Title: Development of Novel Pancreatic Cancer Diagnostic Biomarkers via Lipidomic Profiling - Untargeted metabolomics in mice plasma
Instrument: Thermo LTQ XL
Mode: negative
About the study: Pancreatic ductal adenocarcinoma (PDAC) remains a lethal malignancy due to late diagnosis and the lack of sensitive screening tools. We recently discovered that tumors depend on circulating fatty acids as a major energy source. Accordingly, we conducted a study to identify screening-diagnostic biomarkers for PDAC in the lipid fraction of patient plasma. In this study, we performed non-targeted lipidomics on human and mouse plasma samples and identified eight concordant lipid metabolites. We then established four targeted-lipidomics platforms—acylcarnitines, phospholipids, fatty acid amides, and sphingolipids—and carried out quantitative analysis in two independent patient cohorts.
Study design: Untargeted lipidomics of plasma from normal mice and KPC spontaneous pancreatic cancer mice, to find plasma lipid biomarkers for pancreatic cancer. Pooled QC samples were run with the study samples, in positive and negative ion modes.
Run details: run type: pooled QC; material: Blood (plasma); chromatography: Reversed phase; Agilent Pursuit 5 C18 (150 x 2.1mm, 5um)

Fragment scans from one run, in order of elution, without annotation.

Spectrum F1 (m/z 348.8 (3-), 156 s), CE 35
#mz | relative abundance
139.0 | 3
169.0 | 3
214.0 | 7
222.9 | 15
231.1 | 4
249.9 | 6
251.2 | 7
252.0 | 4
269.2 | 9
280.7 | 100
281.4 | 4
285.2 | 5
289.2 | 7
291.0 | 6
303.2 | 10
313.5 | 7
329.3 | 6
331.2 | 3

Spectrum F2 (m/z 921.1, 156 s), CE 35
#mz | relative abundance
539.5 | 38
583.1 | 75
615.6 | 30
618.2 | 27
717.1 | 35
737.5 | 24
761.3 | 53
775.4 | 63
785.6 | 100
787.6 | 24
792.3 | 60
808.1 | 66
831.4 | 31
851.5 | 55
853.0 | 37
854.0 | 36
860.0 | 38
872.7 | 55
874.3 | 72
875.0 | 24
897.8 | 74
902.9 | 64

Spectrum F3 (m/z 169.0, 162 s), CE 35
#mz | relative abundance
94.7 | 34
97.0 | 9
105.9 | 23
110.5 | 20
125.0 | 100
126.9 | 56
138.2 | 42
140.1 | 16
141.1 | 68
151.0 | 48
153.2 | 15
154.7 | 10

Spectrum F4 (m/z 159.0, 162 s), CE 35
#mz | relative abundance
89.9 | 9
90.9 | 6
112.8 | 10
114.9 | 100
117.2 | 4
126.9 | 5
131.0 | 50
132.0 | 4
139.4 | 4
140.9 | 30
146.8 | 8
158.9 | 20

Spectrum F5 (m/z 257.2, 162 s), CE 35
#mz | relative abundance
105.0 | 12
126.8 | 20
159.0 | 34
160.8 | 36
181.0 | 28
185.2 | 34
189.1 | 28
195.3 | 96
199.0 | 15
211.1 | 82
212.4 | 69
213.4 | 100
214.3 | 17
220.0 | 24
222.1 | 41
226.1 | 21
229.0 | 72
236.9 | 42
237.7 | 30
239.2 | 51
240.2 | 65
246.9 | 23

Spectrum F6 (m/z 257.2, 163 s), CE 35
#mz | relative abundance
93.0 | 14
137.0 | 12
142.0 | 10
143.1 | 8
159.9 | 10
171.2 | 10
183.2 | 8
185.1 | 42
187.0 | 8
195.2 | 100
196.1 | 19
196.9 | 9
211.3 | 78
212.2 | 35
213.2 | 70
214.1 | 8
224.9 | 14
226.9 | 9
229.1 | 46
236.0 | 19
237.2 | 50
239.0 | 20

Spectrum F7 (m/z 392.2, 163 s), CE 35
#mz | relative abundance
196.1 | 19
197.1 | 9
214.2 | 100
215.3 | 18
240.2 | 71
241.3 | 8
265.2 | 74
272.9 | 8
283.2 | 24
307.2 | 4
323.1 | 37
324.2 | 4
325.1 | 26
328.6 | 7
331.3 | 5
333.4 | 7
335.3 | 11
345.0 | 5
347.0 | 7
349.4 | 8
359.2 | 6
372.5 | 6

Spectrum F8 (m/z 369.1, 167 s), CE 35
#mz | relative abundance
232.7 | 5
300.9 | 9
311.3 | 100
312.2 | 22

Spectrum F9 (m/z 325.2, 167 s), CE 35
#mz | relative abundance
152.9 | 4
170.0 | 6
182.9 | 100
184.1 | 19
197.0 | 14
198.3 | 6
209.2 | 4
215.1 | 3
237.1 | 7
239.4 | 3
249.1 | 7
253.3 | 7
256.2 | 16
257.1 | 12
261.7 | 5
263.5 | 6
265.2 | 6
266.2 | 13
279.3 | 5
281.1 | 12
306.2 | 4
307.3 | 11

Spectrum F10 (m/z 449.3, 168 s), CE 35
#mz | relative abundance
214.1 | 14
272.2 | 41
298.2 | 45
299.3 | 25
312.3 | 5
313.3 | 6
314.3 | 7
320.9 | 4
322.9 | 10
349.4 | 12
363.2 | 4
365.0 | 4
380.3 | 47
381.2 | 23
382.2 | 10
391.3 | 100
392.4 | 23
402.4 | 6
403.1 | 23
429.2 | 7
430.8 | 11
435.4 | 4

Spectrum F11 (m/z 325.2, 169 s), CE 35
#mz | relative abundance
170.1 | 6
183.0 | 100
184.1 | 8
197.0 | 20
198.0 | 7
199.1 | 3
211.0 | 4
237.2 | 3
239.2 | 5
240.9 | 8
257.0 | 19
258.0 | 5
261.2 | 8
262.2 | 3
265.1 | 9
267.3 | 7
279.2 | 9
280.0 | 4
281.3 | 12
282.5 | 4
307.3 | 9
325.3 | 5

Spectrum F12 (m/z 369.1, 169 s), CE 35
#mz | relative abundance
232.9 | 5
300.8 | 9
311.2 | 100
312.3 | 20

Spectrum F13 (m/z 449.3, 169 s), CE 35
#mz | relative abundance
272.3 | 68
273.3 | 6
298.1 | 36
299.3 | 10
311.3 | 4
312.4 | 12
313.2 | 8
314.1 | 6
322.2 | 4
323.3 | 5
340.0 | 5
349.5 | 5
350.4 | 5
380.0 | 46
381.2 | 42
391.4 | 100
392.4 | 22
403.1 | 23
405.3 | 5
413.5 | 4
430.6 | 4
431.4 | 7

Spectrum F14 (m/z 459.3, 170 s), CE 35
#mz | relative abundance
282.2 | 5
308.1 | 3
391.3 | 100
392.5 | 7
413.5 | 10

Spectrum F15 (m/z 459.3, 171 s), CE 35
#mz | relative abundance
282.2 | 3
391.3 | 100
392.4 | 14
413.3 | 8

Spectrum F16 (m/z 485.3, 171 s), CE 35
#mz | relative abundance
280.1 | 97
311.3 | 18
349.1 | 40
357.1 | 25
358.4 | 28
368.5 | 17
369.3 | 35
387.1 | 67
413.5 | 26
416.6 | 24
417.2 | 77
418.4 | 25
421.3 | 61
424.4 | 18
427.5 | 29
428.4 | 25
429.4 | 33
438.7 | 21
439.3 | 28
469.5 | 100
470.5 | 80
471.2 | 19

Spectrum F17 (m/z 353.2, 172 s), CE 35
#mz | relative abundance
123.1 | 7
148.9 | 6
196.9 | 6
217.1 | 10
226.9 | 13
232.6 | 8
237.8 | 7
268.8 | 7
273.5 | 12
281.2 | 9
284.9 | 100
291.3 | 13
292.5 | 8
293.3 | 13
307.2 | 43
309.5 | 19
315.5 | 10
317.1 | 6
334.0 | 8
335.6 | 22
337.2 | 6
339.0 | 6

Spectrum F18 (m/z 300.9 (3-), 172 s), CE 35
#mz | relative abundance
165.0 | 17
174.9 | 4
180.0 | 4
221.0 | 4
228.2 | 9
229.3 | 5
232.0 | 15
232.9 | 100
243.2 | 8
246.9 | 3
254.9 | 5
256.2 | 6
257.0 | 7
267.6 | 4
273.0 | 6
281.2 | 4
282.5 | 3
283.3 | 6

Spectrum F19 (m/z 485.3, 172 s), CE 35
#mz | relative abundance
280.2 | 77
311.2 | 9
348.9 | 27
369.4 | 13
372.2 | 7
387.2 | 21
416.0 | 13
417.0 | 41
417.9 | 10
421.5 | 72
422.6 | 21
424.3 | 29
427.1 | 9
428.4 | 13
429.3 | 15
438.7 | 26
443.6 | 9
453.0 | 9
468.8 | 10
469.5 | 100
470.4 | 47
471.5 | 12

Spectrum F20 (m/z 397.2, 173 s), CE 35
#mz | relative abundance
135.0 | 6
153.0 | 10
237.2 | 10
258.2 | 7
270.9 | 19
273.4 | 8
280.8 | 18
311.4 | 100
312.3 | 9
316.1 | 8
318.1 | 7
328.6 | 18
329.4 | 25
339.0 | 13
339.8 | 7
340.6 | 7
349.2 | 6
351.2 | 49
353.0 | 30
359.2 | 12
367.4 | 21
379.2 | 27

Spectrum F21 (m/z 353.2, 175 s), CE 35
#mz | relative abundance
158.9 | 14
203.1 | 10
216.6 | 7
224.4 | 14
227.1 | 7
242.5 | 8
251.3 | 9
265.4 | 9
273.1 | 20
278.2 | 7
283.8 | 10
285.1 | 100
293.4 | 40
294.1 | 15
294.9 | 39
306.8 | 30
308.3 | 10
309.2 | 15
317.1 | 10
325.0 | 14
334.0 | 12
335.2 | 36

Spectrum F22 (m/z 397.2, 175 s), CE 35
#mz | relative abundance
200.2 | 9
260.8 | 12
271.1 | 6
311.3 | 70
312.3 | 12
313.6 | 12
315.0 | 6
328.4 | 26
329.1 | 47
329.8 | 7
332.7 | 7
333.4 | 25
335.6 | 9
337.8 | 12
339.2 | 100
354.5 | 9
355.2 | 7
358.3 | 12
361.3 | 8
362.5 | 6
371.4 | 9
379.1 | 19

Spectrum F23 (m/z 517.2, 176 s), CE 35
#mz | relative abundance
298.2 | 3
333.2 | 6
353.5 | 3
380.1 | 7
381.2 | 7
412.6 | 6
432.0 | 3
443.9 | 5
448.4 | 11
449.4 | 100
450.4 | 6
470.9 | 12
471.6 | 7
480.6 | 6
499.4 | 6
502.9 | 4

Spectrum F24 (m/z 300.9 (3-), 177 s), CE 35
#mz | relative abundance
96.5 | 10
103.0 | 5
164.9 | 33
174.9 | 18
177.3 | 8
183.9 | 4
185.2 | 5
186.2 | 6
196.3 | 6
197.1 | 5
201.4 | 5
213.2 | 5
232.8 | 100
238.3 | 7
241.2 | 16
243.0 | 5
256.2 | 10
257.2 | 9
258.3 | 13
265.3 | 6
273.3 | 13
282.3 | 14

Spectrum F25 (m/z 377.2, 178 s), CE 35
#mz | relative abundance
198.1 | 66
241.2 | 9
242.2 | 100
242.9 | 7
265.3 | 12
292.3 | 15
308.4 | 7
309.1 | 14
319.1 | 4
331.5 | 3
333.4 | 4
359.3 | 7

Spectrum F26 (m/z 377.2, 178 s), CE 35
#mz | relative abundance
198.1 | 42
242.1 | 100
265.2 | 4
292.2 | 8
308.3 | 6
309.0 | 9
333.2 | 3

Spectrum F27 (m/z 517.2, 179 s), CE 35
#mz | relative abundance
167.1 | 4
297.0 | 5
379.7 | 7
380.4 | 5
381.3 | 4
391.1 | 7
408.2 | 8
413.3 | 3
417.3 | 3
448.1 | 11
449.3 | 100
450.2 | 4
459.0 | 4
460.5 | 4
470.2 | 3
471.0 | 4
481.3 | 12
482.8 | 4
498.2 | 4

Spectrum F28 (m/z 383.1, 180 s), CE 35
#mz | relative abundance
315.1 | 3
325.2 | 100
326.3 | 18
337.3 | 4
365.4 | 3

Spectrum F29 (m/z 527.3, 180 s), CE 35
#mz | relative abundance
201.1 | 6
286.3 | 10
303.5 | 7
330.0 | 6
342.9 | 4
353.8 | 4
391.3 | 67
399.3 | 13
400.8 | 6
436.2 | 4
441.6 | 6
458.5 | 7
459.3 | 100
460.5 | 9
467.8 | 11
469.5 | 18
474.5 | 11
481.0 | 28
481.8 | 15
496.6 | 4
509.1 | 13
513.0 | 4

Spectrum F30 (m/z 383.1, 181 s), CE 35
#mz | relative abundance
314.3 | 4
315.1 | 4
325.2 | 100
326.3 | 17
337.2 | 8
365.1 | 4
